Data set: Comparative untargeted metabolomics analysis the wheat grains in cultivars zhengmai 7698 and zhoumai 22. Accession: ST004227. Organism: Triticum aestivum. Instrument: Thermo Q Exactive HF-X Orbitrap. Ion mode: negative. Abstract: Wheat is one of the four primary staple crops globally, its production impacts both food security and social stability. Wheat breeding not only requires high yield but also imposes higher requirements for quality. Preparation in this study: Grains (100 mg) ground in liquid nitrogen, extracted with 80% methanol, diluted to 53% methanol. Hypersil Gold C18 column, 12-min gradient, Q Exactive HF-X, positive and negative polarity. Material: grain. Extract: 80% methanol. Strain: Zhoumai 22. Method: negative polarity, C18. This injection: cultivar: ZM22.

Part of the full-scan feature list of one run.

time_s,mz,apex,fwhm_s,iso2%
630,582.881,3.0e6,8,-
630,928.836,2.7e6,5,-
630,650.869,2.4e6,6,-
630,657.889,2.1e6,7,-
630,757.415,2.0e6,7,-
630,725.390,2.0e6,7,-
630,996.823,1.6e6,5,-
630,562.899,1.3e6,8,-
630,527.201,5.4e6,6,-
630,860.848,4.5e6,6,-
630,403.307,3.3e6,5,-
630,663.179,2.5e6,5,-
630,850.483,1.9e6,8,-
630,152.995,1.8e6,8,-
630,718.856,1.6e6,7,-
631,782.496,5.8e6,12,-
631,149.009,4.9e6,8,-
631,165.040,8.4e6,6,5
631,461.250,1.3e6,12,-
632,321.211,7.3e6,8,-
632,636.350,1.6e6,8,-
632,313.079,1.3e6,22,-
633,443.248,5.8e6,5,11
633,717.519,1.3e6,12,-
633,359.153,1.3e6,5,-
633,325.275,8.7e6,5,-
633,508.341,6.8e6,8,6
633,393.262,2.2e6,5,-
633,547.182,1.5e6,8,-
633,746.506,1.4e6,14,-
634,713.497,2.6e6,15,-
634,690.178,2.3e6,9,-
635,721.462,9.3e6,5,11
635,789.450,8.3e6,5,12
635,327.254,5.5e6,5,-
635,857.437,5.1e6,6,13
635,411.207,4.8e6,7,-
635,381.174,4.7e6,6,-
635,925.425,4.5e6,5,13
635,1025.700,3.2e6,4,18
635,957.711,2.5e6,4,-
635,1093.686,2.2e6,4,24
635,889.725,2.1e6,4,-
635,339.208,2.0e6,5,32
635,1061.399,2.0e6,6,-
635,1161.675,1.7e6,5,27
636,757.161,6.0e6,9,-
636,825.149,5.1e6,9,-
636,331.264,4.0e6,5,-
636,993.412,2.9e6,6,-
636,745.503,2.6e6,13,-
636,479.194,2.0e6,6,-
636,689.174,8.6e6,9,-
636,541.270,2.7e6,7,-
637,395.353,2.5e6,8,-
637,563.336,2.3e6,6,-
637,121.028,5.3e6,4,-
637,806.496,4.9e6,12,-
637,961.124,1.8e6,10,-
637,826.153,1.5e6,9,-
637,407.248,1.4e6,4,-
637,615.169,1.3e6,9,-
638,893.136,2.9e6,9,-
640,415.322,9.8e6,5,5
640,371.296,2.9e6,5,-
640,461.364,1.8e6,7,-
640,457.227,1.3e6,6,-
641,269.249,3.4e6,5,-
641,393.278,1.7e6,5,32
641,522.915,1.6e6,43,-
643,112.987,1.9e6,4,-
644,313.275,4.5e6,5,-
644,825.546,1.9e6,15,-
644,497.289,1.4e6,7,-
646,712.494,5.7e6,28,-
646,824.546,4.8e6,11,-
646,594.378,3.5e6,7,-
646,791.532,1.8e6,8,-
646,534.357,1.6e6,7,-
647,591.442,1.5e6,14,-
649,269.249,4.7e6,5,-
649,337.236,3.7e6,5,-
649,541.199,1.7e6,5,-
650,307.264,5.2e6,5,-
650,375.252,2.0e6,5,-
650,593.479,1.4e6,5,-
651,327.291,2.7e6,5,-
652,758.867,2.7e6,33,-
652,318.952,1.8e6,46,-
652,1063.652,1.3e6,5,-
655,494.911,1.6e6,43,-
655,1132.798,1.4e6,33,-
655,449.364,8.5e6,7,5
655,860.848,7.1e6,34,-
655,928.836,4.8e6,33,-
655,453.926,3.8e6,43,-
655,578.869,2.9e6,43,40
655,646.857,2.3e6,43,-
655,1064.811,1.9e6,33,-
655,590.903,1.7e6,37,-
656,894.842,1.8e6,33,-
656,397.311,4.0e6,4,-
656,385.939,3.8e6,46,-
657,459.421,3.0e6,9,-
657,690.880,2.4e6,33,-
657,630.886,1.6e6,43,-
659,417.241,8.7e6,8,3
659,996.823,3.1e6,33,-
659,485.229,1.9e6,9,-
659,454.927,1.5e6,44,-
660,249.964,2.9e6,80,-
660,562.899,1.7e6,37,-
660,589.902,4.0e6,43,-
660,165.055,3.9e6,5,-
660,510.882,3.2e6,44,-
660,657.889,2.8e6,37,-
660,725.877,2.5e6,36,-
660,826.855,2.3e6,33,-
661,961.612,6.9e6,8,19
661,121.028,6.1e6,35,-
661,238.932,2.3e6,82,-
661,426.923,1.7e6,42,-
661,1029.599,1.4e6,7,19
661,698.874,1.3e6,36,-
662,915.606,3.6e6,8,20
662,374.907,3.1e6,47,-
662,308.916,1.4e6,58,-
662,696.652,1.9e6,22,-
662,295.264,1.8e6,6,-
663,393.301,1.6e6,5,-
664,955.601,1.9e6,7,17
664,1001.607,1.8e6,7,21
665,489.278,3.6e6,7,-
665,283.111,1.6e6,7,-
665,239.060,4.2e6,34,-
665,386.940,1.6e6,44,-
666,224.027,1.8e6,31,-
666,758.543,2.6e6,5,-
667,712.538,6.4e6,6,11
667,831.504,5.3e6,14,-
667,793.864,1.9e6,34,-
667,700.493,1.8e6,8,-
668,807.500,8.0e6,20,-
668,874.484,5.8e6,19,-
668,942.471,4.1e6,18,-
668,1010.458,2.8e6,8,-
668,442.894,2.8e6,46,-
668,730.504,1.8e6,21,-
668,714.845,1.8e6,34,-
668,1146.433,1.3e6,8,-
668,1078.445,1.7e6,8,-
669,395.278,5.6e6,5,-
669,875.487,2.9e6,19,-
669,808.503,1.9e6,21,-
669,281.285,1.6e6,5,-
670,983.596,4.6e6,5,19
670,116.920,4.4e6,37,-
670,383.353,2.9e6,6,-
670,937.591,2.1e6,6,23
670,367.358,1.6e6,8,-
670,1011.462,1.5e6,7,-
671,693.495,1.7e6,5,-
671,429.374,1.5e6,6,-
672,728.642,1.9e6,19,-
672,419.317,2.9e6,5,-
673,555.214,9.2e6,6,5
673,759.177,4.5e6,6,10
673,895.152,2.4e6,6,-
674,682.636,9.1e6,18,-
674,487.227,8.9e6,5,4
674,419.239,8.1e6,5,-
674,623.202,6.5e6,6,8
674,691.190,5.6e6,6,6
674,827.165,4.0e6,6,8
674,413.222,2.6e6,6,-
674,589.518,2.1e6,4,-
674,397.245,2.0e6,5,-
674,793.480,1.5e6,5,-
675,383.190,2.5e6,5,-
675,963.139,1.7e6,6,-
676,417.338,8.8e6,5,-
676,671.467,3.4e6,19,-
677,116.920,5.1e6,4,-
677,117.918,1.3e6,51,-
677,1007.733,1.3e6,45,-
678,577.427,1.7e6,11,-
678,397.332,1.7e6,5,-
678,437.268,2.9e6,7,-
678,131.943,2.4e6,63,-
679,353.306,4.0e6,5,-
679,566.904,2.3e6,11,21
679,498.916,2.2e6,12,17
679,634.891,1.9e6,11,19
679,702.879,1.3e6,10,24
679,695.508,7.0e6,6,11
680,116.920,5.2e6,22,-
680,716.525,2.8e6,12,-
680,144.998,2.4e6,27,-
681,430.928,2.9e6,13,16
681,771.519,3.5e6,23,-
